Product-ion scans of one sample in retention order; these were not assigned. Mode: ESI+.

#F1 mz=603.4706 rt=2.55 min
59.0626 / 14
321.2110 / 962
322.2750 / 12
339.2256 / 20
603.4641 / 1000

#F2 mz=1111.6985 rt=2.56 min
473.2561 / 31
473.3639 / 28
474.2633 / 35
474.3565 / 24
475.3744 / 23
487.2832 / 34
546.3495 / 1000
581.2428 / 29
617.4778 / 27
637.3038 / 167
654.3309 / 63
659.2882 / 55
660.2811 / 21
972.4645 / 25
972.4968 / 39
972.9767 / 50
1051.6117 / 17
1111.6992 / 568

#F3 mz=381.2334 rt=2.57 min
102.1269 / 63
103.0863 / 20
103.1286 / 13
149.0265 / 15
279.1538 / 13
320.2002 / 16
321.2097 / 1000
322.2211 / 30
340.1884 / 31
381.2357 / 138

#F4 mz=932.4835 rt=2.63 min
279.1581 / 17
525.1740 / 14
581.2443 / 93
637.3055 / 1000
654.3336 / 528
932.4902 / 151

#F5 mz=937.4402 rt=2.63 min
219.1734 / 14
301.1404 / 366
583.3785 / 18
584.3905 / 9
637.3049 / 52
638.3100 / 19
654.3352 / 13
655.3416 / 10
659.2876 / 905
937.4434 / 1000

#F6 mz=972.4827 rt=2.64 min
525.1812 / 15
581.2441 / 132
582.2463 / 18
637.3068 / 1000
638.3111 / 167
654.3334 / 378
655.3304 / 55
972.4832 / 277

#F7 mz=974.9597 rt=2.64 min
525.1815 / 13
581.2438 / 111
582.2474 / 21
637.3071 / 1000
638.3055 / 189
639.3141 / 38
640.3148 / 18
654.3336 / 227
655.3381 / 43
659.2881 / 705
660.2919 / 94
966.4510 / 43
966.9504 / 17
974.9634 / 759

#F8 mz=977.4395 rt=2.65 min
637.3048 / 16
638.3090 / 19
639.3060 / 11
659.2882 / 956
660.2953 / 115
661.2926 / 14
977.4377 / 1000

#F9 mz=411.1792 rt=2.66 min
59.0642 / 34
133.0639 / 271
133.0758 / 77
135.0862 / 19
147.0754 / 27
197.1211 / 94
198.1377 / 47
215.1110 / 49
243.1140 / 52
277.1163 / 74
301.1499 / 58
309.2061 / 39
310.2152 / 423
370.2236 / 107
393.3559 / 22
394.3469 / 111
394.3629 / 44
411.1792 / 1000

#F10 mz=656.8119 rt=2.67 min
337.0244 / 25
338.0285 / 16
393.0868 / 33
471.1297 / 16
525.1862 / 60
526.1871 / 41
527.1863 / 88
581.2433 / 281
582.2440 / 76
583.2502 / 371
584.2529 / 86
637.3059 / 918
638.3093 / 66
639.3123 / 1000
640.3148 / 306
648.2950 / 35
654.3339 / 161
656.8079 / 333

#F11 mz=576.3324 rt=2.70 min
119.0856 / 220
133.0664 / 33
184.0732 / 76
217.1243 / 52
263.1284 / 113
307.1167 / 41
397.2067 / 112
403.3558 / 58
411.1789 / 52
442.3675 / 37
444.3512 / 33
462.3681 / 62
531.2804 / 895
540.4446 / 41
558.4591 / 286
559.4153 / 37
559.4557 / 37
576.3293 / 1000

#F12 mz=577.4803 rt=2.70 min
119.0853 / 52
120.0869 / 39
133.0660 / 33
184.0707 / 40
185.1182 / 38
261.2285 / 30
263.1281 / 30
277.2151 / 24
279.2338 / 52
293.2448 / 28
398.1935 / 29
523.4525 / 52
531.2754 / 62
532.2766 / 237
532.3041 / 46
541.4702 / 62
559.4720 / 365
577.4843 / 1000

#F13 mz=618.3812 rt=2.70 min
88.0803 / 12
88.1134 / 206
119.0833 / 11
263.1285 / 12
337.2353 / 21
338.2307 / 17
338.2442 / 16
339.2491 / 13
339.2666 / 12
340.2531 / 25
397.1963 / 15
531.2776 / 64
559.1487 / 8
618.3743 / 1000

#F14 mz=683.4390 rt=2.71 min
163.1109 / 72
219.1737 / 291
442.1570 / 53
484.2623 / 23
498.2195 / 118
525.1776 / 28
526.1975 / 31
554.2841 / 175
581.2418 / 105
582.2490 / 151
637.2984 / 67
637.3199 / 44
638.3109 / 479
642.2926 / 67
642.3162 / 158
643.3354 / 25
660.3235 / 31
683.4326 / 1000

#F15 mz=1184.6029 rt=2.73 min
119.0859 / 21
263.1289 / 13
307.1188 / 16
397.2001 / 53
411.1819 / 27
531.2748 / 1000
548.2986 / 117
637.3061 / 118
654.3293 / 60
1184.6019 / 555

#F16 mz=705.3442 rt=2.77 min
69.0464 / 127
175.0970 / 5
179.1076 / 5
184.0721 / 66
219.1740 / 55
427.2339 / 8
427.2820 / 6
532.2782 / 15
607.4927 / 10
642.4800 / 7
643.1482 / 7
645.3287 / 31
645.4249 / 12
645.4536 / 12
647.5081 / 7
687.4890 / 10
688.3922 / 25
705.3425 / 1000

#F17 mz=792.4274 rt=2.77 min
119.0848 / 149
133.0667 / 68
177.0904 / 270
261.1106 / 58
297.1596 / 33
341.1417 / 41
447.2160 / 295
507.2303 / 91
507.2546 / 153
521.2111 / 37
554.2757 / 32
623.2873 / 97
623.3276 / 40
641.3138 / 670
655.2829 / 28
660.3096 / 55
732.2971 / 31
775.3861 / 1000

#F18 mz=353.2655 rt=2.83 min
69.0712 / 16
74.0988 / 81
75.1027 / 22
83.0844 / 15
95.0924 / 8
109.1029 / 18
127.0904 / 9
128.9501 / 38
137.1385 / 20
151.1498 / 21
213.1297 / 12
224.1416 / 25
270.1142 / 21
353.2637 / 1000

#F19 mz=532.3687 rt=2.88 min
119.0856 / 1000
120.0891 / 425
133.0641 / 197
134.0675 / 92
235.1498 / 55
236.1505 / 52
244.1035 / 33
261.1092 / 29
263.1285 / 167
264.1303 / 139
307.1180 / 96
308.1227 / 71
397.2005 / 76
398.2068 / 285
411.1796 / 68
412.1842 / 211
473.2984 / 117
532.3728 / 89

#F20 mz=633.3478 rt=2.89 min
59.0628 / 88
101.1084 / 9
102.1272 / 22
103.0877 / 33
219.1458 / 9
355.2037 / 20
355.2219 / 16
433.1536 / 19
498.1396 / 11
498.1538 / 11
531.2736 / 35
534.2949 / 9
571.1794 / 17
571.1972 / 19
615.4228 / 28
616.1742 / 25
616.1998 / 11
633.3447 / 1000

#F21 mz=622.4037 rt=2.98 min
88.1146 / 6
102.1264 / 6
119.0907 / 6
125.0024 / 6
184.0733 / 148
327.0804 / 26
339.2488 / 12
342.2513 / 17
554.2692 / 26
562.3190 / 16
562.3658 / 18
586.3773 / 9
587.4592 / 17
587.4971 / 7
604.4427 / 9
604.5097 / 11
605.5105 / 39
622.4089 / 1000

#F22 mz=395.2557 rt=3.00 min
59.0631 / 53
117.1007 / 50
151.0320 / 32
217.0482 / 39
332.8859 / 24
334.8407 / 24
335.2241 / 72
353.9435 / 49
360.2967 / 50
377.1173 / 127
377.3278 / 38
378.2584 / 25
395.2559 / 1000

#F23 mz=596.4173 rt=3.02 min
137.0565 / 52
279.2349 / 88
317.1201 / 32
318.1210 / 27
403.3602 / 334
445.3007 / 34
515.4552 / 25
525.4528 / 50
525.4726 / 44
543.3402 / 21
543.3771 / 70
543.4758 / 291
560.4922 / 21
561.4870 / 1000
578.4854 / 106
579.4924 / 221
579.5198 / 53
596.4204 / 712

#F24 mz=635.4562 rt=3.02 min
59.0624 / 23
219.1702 / 6
336.2574 / 8
337.2039 / 16
355.2170 / 63
355.2405 / 6
499.1527 / 10
532.2766 / 14
553.2568 / 100
617.3603 / 5
617.4655 / 13
617.5181 / 11
618.4584 / 11
635.4585 / 1000

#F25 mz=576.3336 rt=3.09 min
119.0868 / 221
133.0654 / 89
149.0275 / 36
150.0237 / 29
235.1482 / 37
253.1619 / 36
263.1256 / 93
279.1597 / 60
280.1460 / 32
280.1620 / 106
281.1649 / 113
397.2120 / 67
411.1850 / 45
531.2780 / 1000
532.2831 / 55
558.4505 / 94
558.4760 / 104
576.3331 / 958

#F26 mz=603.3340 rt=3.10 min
59.0624 / 40
184.0687 / 11
229.0004 / 18
323.2803 / 64
325.2739 / 9
379.1042 / 9
435.1591 / 28
435.1826 / 62
541.4011 / 11
543.3753 / 25
545.2804 / 31
567.3868 / 11
571.4198 / 9
585.4517 / 43
585.4807 / 11
585.5102 / 26
586.3468 / 12
603.3348 / 1000

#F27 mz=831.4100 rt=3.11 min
184.0721 / 14
301.1411 / 150
532.2693 / 21
553.2555 / 1000
771.3288 / 13
813.5615 / 28
831.4061 / 304

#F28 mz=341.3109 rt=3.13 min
59.0630 / 368
85.0666 / 34
85.0734 / 14
152.0611 / 27
165.0721 / 66
166.0786 / 19
189.0918 / 20
214.9556 / 16
228.0983 / 106
229.0396 / 67
239.2358 / 23
265.0644 / 54
281.2530 / 93
296.9559 / 25
301.1431 / 1000
323.3295 / 27
341.3148 / 699

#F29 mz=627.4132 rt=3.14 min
59.0618 / 62
203.1362 / 34
219.1751 / 1000
222.8818 / 20
295.2279 / 17
301.1407 / 98
349.2405 / 13
349.2986 / 25
413.2542 / 14
433.3591 / 56
434.3738 / 216
567.2067 / 24
610.3904 / 92
610.4339 / 12

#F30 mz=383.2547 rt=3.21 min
301.1425 / 111
309.2066 / 13
322.2096 / 9
323.2259 / 850
324.2255 / 22
324.2471 / 9
341.2204 / 9
341.2389 / 30
383.2522 / 1000

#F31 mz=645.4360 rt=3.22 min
301.1401 / 1000
367.2794 / 150
585.3962 / 20
645.4344 / 325

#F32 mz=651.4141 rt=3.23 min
59.0625 / 34
293.2317 / 9
307.2363 / 10
307.2492 / 21
325.2315 / 15
345.2225 / 16
367.2816 / 145
399.2943 / 66
557.1749 / 12
577.5143 / 20
591.4281 / 19
591.5149 / 15
592.5277 / 14
592.5435 / 10
610.4990 / 17
615.1756 / 11
633.5206 / 26
651.4153 / 1000

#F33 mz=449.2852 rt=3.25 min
59.0623 / 248
104.9925 / 92
137.0192 / 24
165.0273 / 13
171.1516 / 16
243.0157 / 54
307.2480 / 64
315.2200 / 29
315.2347 / 45
367.2832 / 1000
389.2600 / 329
407.2635 / 17
408.2823 / 20
408.3337 / 21
417.1469 / 13
417.1604 / 21
431.3582 / 17
449.2820 / 293

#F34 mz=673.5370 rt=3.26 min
329.2429 / 1000
367.2819 / 194
389.2645 / 65
613.5001 / 12
673.5366 / 741

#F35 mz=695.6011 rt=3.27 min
350.3037 / 21
351.3086 / 1000
580.5353 / 427
635.4482 / 35
635.4814 / 18
695.5976 / 455

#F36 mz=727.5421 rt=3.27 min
309.2112 / 119
323.2241 / 40
383.2518 / 104
443.2669 / 251
607.4946 / 35
667.5189 / 1000
668.5185 / 14
686.4954 / 18

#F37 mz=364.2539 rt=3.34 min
57.0718 / 12
86.0735 / 15
99.1123 / 30
149.0253 / 12
151.0964 / 16
229.1397 / 15
254.2519 / 20
273.2776 / 16
311.2607 / 17
323.2260 / 1000
328.2776 / 17
329.1771 / 23
329.2117 / 17
329.2565 / 41
329.2953 / 320
341.2330 / 33
347.0240 / 36
347.3079 / 157

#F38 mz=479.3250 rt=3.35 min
59.0624 / 220
81.0698 / 9
88.1123 / 435
89.1149 / 112
149.0222 / 6
309.2247 / 37
317.1097 / 19
443.3298 / 22
443.3536 / 7
443.3863 / 44
444.3497 / 48
461.3881 / 49
462.2843 / 15
479.3282 / 1000

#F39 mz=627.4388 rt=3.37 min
59.0626 / 69
97.0752 / 27
165.0952 / 14
166.0930 / 34
301.1389 / 86
349.3284 / 14
413.2637 / 40
431.3855 / 47
432.3861 / 84
433.3783 / 24
434.3891 / 78
487.2194 / 17
567.2609 / 26
574.4922 / 15
591.3621 / 15
609.4731 / 30
610.4233 / 40
627.4343 / 1000

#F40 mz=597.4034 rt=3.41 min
165.0899 / 100
203.1421 / 11
219.1729 / 706
281.2455 / 16
301.2134 / 11
317.2664 / 11
319.1191 / 8
319.2248 / 27
429.3719 / 60
524.3108 / 11
526.4661 / 10
544.4800 / 28
561.4838 / 11
562.4882 / 114
579.4971 / 23
580.3768 / 52
580.5020 / 56
597.4027 / 1000

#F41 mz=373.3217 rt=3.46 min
55.0586 / 32
59.0630 / 164
88.1084 / 120
88.1144 / 120
111.0454 / 135
113.0526 / 45
128.9594 / 48
129.0612 / 242
130.0572 / 188
130.0669 / 97
131.0603 / 98
242.1928 / 199
260.1961 / 138
263.2363 / 69
271.9366 / 387
356.1202 / 643
356.1436 / 80
373.3222 / 1000

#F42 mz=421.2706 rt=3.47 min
57.0725 / 16
71.0833 / 18
137.0920 / 13
143.1139 / 20
143.1429 / 13
149.1356 / 20
169.0244 / 60
256.9608 / 13
256.9903 / 13
263.2283 / 18
268.2820 / 13
338.2073 / 15
361.1392 / 16
385.3398 / 27
386.2871 / 21
386.3362 / 1000
403.3647 / 16
404.3448 / 642

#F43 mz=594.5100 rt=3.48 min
109.0997 / 23
243.2065 / 24
265.2149 / 16
279.2298 / 65
281.2336 / 17
391.3586 / 29
405.3716 / 81
419.3906 / 47
435.3474 / 35
459.3795 / 23
477.3837 / 18
477.4023 / 16
505.4485 / 33
523.4438 / 90
541.4562 / 132
559.4673 / 1000
577.4806 / 469
594.5067 / 192

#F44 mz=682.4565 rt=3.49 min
59.0617 / 64
119.0852 / 89
133.0612 / 38
237.1664 / 49
307.1069 / 29
307.1221 / 25
353.1786 / 40
397.2160 / 24
411.1789 / 64
441.1938 / 35
531.2664 / 104
531.2977 / 25
545.2374 / 47
545.2670 / 30
637.3569 / 72
665.3464 / 330
665.5396 / 55
682.4528 / 1000

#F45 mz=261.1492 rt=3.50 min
71.0857 / 175
98.9741 / 980
99.9724 / 311
99.9815 / 1000
124.1148 / 462
140.0038 / 859
142.0977 / 495
158.9995 / 392
159.9955 / 131
160.0338 / 525
201.0648 / 883
220.1045 / 308

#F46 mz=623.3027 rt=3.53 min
59.0638 / 69
135.0742 / 8
233.0787 / 15
327.0780 / 9
328.0921 / 9
345.2082 / 18
623.3057 / 1000

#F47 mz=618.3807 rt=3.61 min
88.0776 / 9
88.1136 / 130
339.3322 / 20
339.3545 / 13
340.3458 / 7
359.1775 / 9
455.3482 / 7
531.2736 / 28
531.2968 / 13
558.1432 / 30
559.1684 / 33
559.2062 / 13
583.4678 / 11
600.4541 / 11
601.3391 / 8
601.3777 / 34
601.5433 / 8
618.3767 / 1000

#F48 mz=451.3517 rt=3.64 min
59.0624 / 311
60.0658 / 66
60.0816 / 29
128.9548 / 11
149.0259 / 12
173.0758 / 58
301.1339 / 12
352.3802 / 16
388.9361 / 14
390.9794 / 11
391.2856 / 14
392.2777 / 17
392.2980 / 11
416.3603 / 41
434.1536 / 11
434.3624 / 38
434.3983 / 14
451.3470 / 1000

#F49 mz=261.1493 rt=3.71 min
71.9536 / 112
98.9767 / 1000
99.9765 / 263
115.9851 / 283
128.9563 / 224
141.0031 / 547
158.9966 / 580
159.0322 / 166
160.0004 / 665
184.1013 / 89
200.0226 / 186
201.0179 / 373
201.0611 / 560
220.0001 / 195
244.1253 / 308

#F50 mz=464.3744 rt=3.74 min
74.0975 / 332
88.1126 / 13
149.0236 / 14
165.0905 / 160
181.0253 / 94
391.3001 / 15
423.3072 / 36
423.3267 / 89
429.0809 / 54
429.3688 / 147
431.0927 / 32
446.3889 / 20
447.1084 / 16
447.2501 / 20
447.2887 / 1000
447.3475 / 16
447.3813 / 33
464.3767 / 637

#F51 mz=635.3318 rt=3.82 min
59.0621 / 11
163.1101 / 14
219.1739 / 41
223.0563 / 10
241.1916 / 9
271.2073 / 23
279.1158 / 16
355.2174 / 9
361.1021 / 25
467.1397 / 61
523.1980 / 123
579.2639 / 215
599.4000 / 9
617.4048 / 9
618.1871 / 13
618.4126 / 9
633.3023 / 11
635.3282 / 1000

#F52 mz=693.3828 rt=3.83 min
59.0631 / 22
301.1416 / 95
302.1430 / 101
303.1443 / 64
413.2673 / 176
414.2695 / 314
415.2725 / 325
577.5219 / 6
579.5305 / 6
633.1639 / 6
633.4356 / 19
657.4214 / 8
693.3904 / 1000

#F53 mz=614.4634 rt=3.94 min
133.0615 / 18
177.0905 / 264
253.2514 / 12
263.2341 / 17
279.2273 / 19
281.2473 / 89
299.2562 / 26
317.2680 / 63
335.1278 / 21
336.1258 / 14
415.2367 / 51
489.0590 / 12
561.4938 / 21
579.4944 / 32
597.3624 / 17
597.4378 / 25
597.5031 / 79
614.4615 / 1000

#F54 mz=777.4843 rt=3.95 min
163.1086 / 40
179.1069 / 95
217.1565 / 60
219.1733 / 554
306.1080 / 45
346.1771 / 27
468.2063 / 60
470.2291 / 17
524.2738 / 247
592.2615 / 63
630.3173 / 59
648.3252 / 439
686.3807 / 79
704.3912 / 191
704.4374 / 20
742.4417 / 67
760.4498 / 29
777.4788 / 1000

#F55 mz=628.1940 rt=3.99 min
207.0298 / 41
223.0643 / 259
241.0743 / 51
266.9996 / 175
281.0532 / 191
297.0829 / 92
341.0224 / 169
355.0694 / 845
371.1030 / 1000
389.1112 / 33
429.0880 / 157
445.1224 / 265
593.1624 / 81
593.4809 / 43
611.1737 / 73
611.3159 / 117
611.4702 / 52
628.1984 / 990

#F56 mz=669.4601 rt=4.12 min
59.0616 / 14
203.1422 / 17
219.1730 / 957
279.0930 / 100
279.2062 / 16
279.2410 / 10
413.2664 / 61
540.3083 / 26
596.3650 / 285
652.3259 / 14
652.3669 / 31
669.4632 / 1000

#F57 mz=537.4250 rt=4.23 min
59.0621 / 113
281.0529 / 14
282.0517 / 19
326.9610 / 6
335.1777 / 9
337.2114 / 15
361.0891 / 5
416.0361 / 8
433.2847 / 7
477.2039 / 12
477.3199 / 39
477.3568 / 6
479.3845 / 7
520.4359 / 7
535.7490 / 5
537.4265 / 1000

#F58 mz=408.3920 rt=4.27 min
57.0720 / 17
71.0865 / 28
113.1318 / 34
121.0276 / 14
149.0229 / 1000
167.0339 / 176
261.1471 / 37
279.1591 / 126
391.2847 / 633

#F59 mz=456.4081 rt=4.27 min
111.1176 / 32
133.1027 / 32
141.1247 / 82
155.1496 / 41
161.1288 / 38
175.1519 / 34
238.0018 / 43
245.2254 / 186
263.2370 / 112
281.2480 / 716
299.2581 / 324
301.1435 / 70
351.3228 / 75
355.2482 / 88
414.2696 / 161
415.2746 / 1000
421.3996 / 64
439.3807 / 602

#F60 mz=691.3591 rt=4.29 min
301.1414 / 323
413.2667 / 1000

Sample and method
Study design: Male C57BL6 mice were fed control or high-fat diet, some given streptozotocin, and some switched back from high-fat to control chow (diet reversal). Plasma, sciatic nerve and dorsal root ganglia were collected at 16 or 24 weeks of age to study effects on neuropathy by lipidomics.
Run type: pooled QC
Title: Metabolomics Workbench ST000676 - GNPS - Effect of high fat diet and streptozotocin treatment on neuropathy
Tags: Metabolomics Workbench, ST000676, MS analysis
